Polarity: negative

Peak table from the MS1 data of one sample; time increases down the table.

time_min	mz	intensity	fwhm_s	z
12.42	293.175	5.1e0	4	-
12.43	170.833	3.3e1	23	-
12.43	159.871	1.1e1	6	-
12.44	163.867	8.1e0	7	-
12.44	141.873	5.1e0	2	-
12.44	157.862	3.0e0	3	-
12.45	125.925	1.7e1	4	-
12.46	309.166	9.1e0	5	-
12.47	206.968	1.0e1	4	-
12.47	178.976	8.1e0	6	-
12.48	197.807	2.4e1	4	-
12.49	485.271	3.1e1	4	-
12.49	174.829	1.4e1	5	-
12.49	136.893	1.4e1	8	-
12.49	163.860	1.1e1	5	-
12.49	125.934	8.4e0	5	-
12.50	405.260	2.6e1	20	-
12.51	144.920	1.3e1	8	-
12.52	134.895	2.9e1	6	-
12.52	114.935	1.1e1	6	-
12.52	151.878	8.1e0	5	-
12.52	486.284	1.4e1	3	-
12.52	325.169	1.1e1	5	-
12.52	207.835	1.0e1	5	-
12.52	118.928	9.1e0	4	-
12.52	162.984	8.1e0	8	-
12.52	293.181	6.1e0	4	-
12.56	161.862	1.3e1	7	-
12.58	311.166	4.6e1	5	-
12.58	485.280	4.3e1	3	-
12.58	134.890	3.0e1	9	-
12.58	172.832	2.8e1	18	-
12.58	197.810	2.6e1	4	-
12.58	122.896	5.1e0	7	-
12.59	128.928	5.1e0	3	-
12.60	102.948	1.7e1	3	-
12.60	161.847	7.6e0	3	-
12.61	486.281	2.0e1	7	-
12.62	486.271	1.6e1	5	-
12.62	312.165	1.0e1	3	-
12.62	183.017	9.1e0	5	-
12.62	171.891	4.1e0	5	-
12.63	182.859	9.4e0	4	-
12.64	178.974	8.8e0	4	-
12.65	160.843	2.6e1	23	-
12.68	117.926	2.2e1	2	-
12.68	199.848	1.2e1	6	-
12.68	123.900	9.1e0	4	-
12.68	137.009	3.2e1	7	-
12.68	146.937	1.1e1	2	-
12.69	145.924	4.1e0	3	-
12.70	163.861	1.2e1	3	-
12.70	161.867	1.1e1	5	-
12.70	103.918	8.1e0	5	-
12.70	487.291	6.1e0	7	-
12.71	279.159	6.6e0	7	-
12.72	164.839	1.5e1	4	-
12.72	114.937	1.3e1	5	-
12.73	141.868	8.1e0	4	-
12.73	207.838	8.1e0	6	-
12.74	168.838	2.5e1	3	-
12.74	309.172	2.0e1	4	-
12.74	199.805	1.8e1	7	-
12.74	206.974	1.0e1	8	-
12.74	683.447	5.1e0	4	-
12.74	100.931	3.8e1	55	-
12.75	117.931	2.5e1	6	-
12.75	134.984	8.6e0	4	-
12.76	163.864	9.4e0	3	-
12.77	118.992	6.1e0	9	-
12.78	128.926	3.0e0	5	-
12.79	165.859	5.1e0	7	-
12.80	174.829	1.6e1	13	-
12.80	161.860	1.3e1	5	-
12.80	180.868	1.0e1	4	-
12.80	125.935	7.1e0	5	-
12.81	170.833	3.5e1	8	-
12.81	159.871	1.3e1	4	-
12.81	146.930	8.1e0	5	-
12.82	137.007	3.1e1	27	-
12.82	162.982	1.1e1	7	-
12.83	134.896	2.8e1	8	-
12.83	153.875	6.1e0	4	-
12.84	172.830	2.9e1	4	-
12.84	117.927	2.9e1	12	-
12.84	405.264	2.2e1	8	-
12.84	325.183	9.1e0	4	-
12.84	176.824	6.1e0	3	-
12.84	743.473	5.1e0	5	-
12.85	312.156	5.1e0	4	-
12.85	112.987	1.1e1	9	-
12.85	713.154	5.1e0	4	-
12.85	184.862	4.1e0	3	-
12.86	195.807	2.7e1	13	-
12.86	309.172	2.4e1	4	-
12.86	208.821	9.1e0	5	-
12.86	142.942	9.1e0	4	-
12.87	114.934	1.4e1	6	-
12.87	123.899	6.1e0	5	-
12.88	309.165	1.8e1	7	-
12.88	178.868	5.8e0	5	-
12.90	197.809	2.9e1	9	-
12.90	199.805	1.7e1	6	-
12.90	172.832	2.9e1	7	-
12.91	101.930	7.4e0	15	-
12.91	118.998	5.4e0	5	-
12.92	125.924	2.1e1	11	-
12.92	162.839	2.1e1	6	-
12.94	102.948	1.6e1	4	-
12.94	200.859	7.1e0	5	-
12.94	207.836	5.1e0	7	-
12.95	162.984	8.1e0	3	-
12.95	141.866	7.1e0	4	-
12.96	195.809	2.3e1	4	-
12.96	114.934	1.3e1	5	-
12.96	118.931	8.1e0	4	-
12.97	125.927	2.5e1	9	-
12.97	112.986	8.1e0	4	-
12.98	270.861	4.1e0	4	-
12.99	118.991	6.1e0	4	-
13.00	127.870	1.0e1	6	-
13.00	381.213	5.1e0	5	-
13.01	136.896	1.4e1	7	-
13.01	128.928	6.6e0	6	-
13.01	518.981	5.1e0	4	-
13.01	168.834	2.4e1	4	-
13.01	174.832	1.5e1	3	-
13.02	163.858	8.3e0	4	-
13.03	486.278	2.1e1	6	-
13.03	112.983	9.1e0	7	-
13.04	172.827	2.5e1	6	-
13.04	160.844	1.5e1	6	-
13.04	263.160	1.5e1	3	-
13.05	293.176	1.3e1	3	-
13.05	159.870	1.3e1	3	-
13.05	176.864	6.1e0	6	-
13.06	170.833	4.2e1	25	-
13.06	184.864	9.2e0	4	-
13.07	207.840	5.1e0	4	-
13.07	405.260	3.0e1	6	-
13.09	112.991	1.1e1	5	-
13.09	144.925	8.5e0	5	-
13.09	264.169	6.2e0	5	-
13.10	125.928	1.6e1	5	-
13.10	144.907	1.2e1	5	-
13.10	637.163	5.1e0	3	-
13.11	102.953	9.2e0	2	-
13.11	206.970	9.1e0	10	-
13.12	169.890	7.1e0	7	-
13.12	163.863	9.9e0	6	-
13.12	159.864	9.2e0	5	-
13.14	168.836	2.2e1	8	-
13.14	197.804	1.8e1	6	-
13.14	127.870	8.1e0	4	-
13.14	339.187	5.1e0	5	-
13.15	311.171	3.5e1	8	-
13.15	180.862	7.3e0	7	-
13.15	713.215	7.1e0	6	-
13.15	816.405	3.0e0	5	-
13.16	178.978	7.1e0	6	-
13.17	265.150	7.1e0	4	-
13.18	172.831	3.7e1	15	-
13.18	683.464	9.1e0	7	-
13.18	272.786	5.1e0	6	-
13.20	118.899	8.8e0	8	-
13.22	263.165	2.1e1	12	-
13.22	144.919	1.5e1	5	-
13.22	101.928	1.0e1	7	-
13.23	199.853	1.7e1	4	-
13.24	125.929	1.4e1	5	-
13.24	353.193	9.1e0	3	-
13.25	197.808	2.0e1	5	-
13.25	174.826	1.2e1	6	-
13.25	162.984	7.1e0	7	-
13.25	113.937	5.0e0	3	-
13.26	216.856	1.0e1	3	-
13.27	206.966	7.1e0	5	-
13.28	117.926	3.1e1	17	-
13.28	197.858	6.0e0	6	-
13.28	308.745	4.1e0	3	-
13.29	137.009	2.5e1	8	-
13.29	136.891	1.6e1	5	-
13.29	200.851	1.1e1	6	-
13.29	681.427	9.1e0	6	-
13.30	183.011	8.1e0	3	-
13.30	199.803	5.3e0	5	-
13.31	162.837	2.1e1	7	-
13.31	102.949	1.1e1	6	-
13.31	159.876	1.0e1	6	-
13.31	713.177	8.1e0	4	-
13.31	312.173	5.1e0	3	-
13.32	123.901	7.2e0	5	-
13.34	681.467	5.6e0	3	-
13.34	683.489	6.3e0	5	-
13.35	112.986	1.4e1	8	-
13.35	113.924	7.1e0	8	-
13.35	274.804	4.1e0	4	-
13.36	311.166	2.2e1	5	-
13.36	125.931	1.9e1	7	-
13.36	178.859	1.1e1	4	-
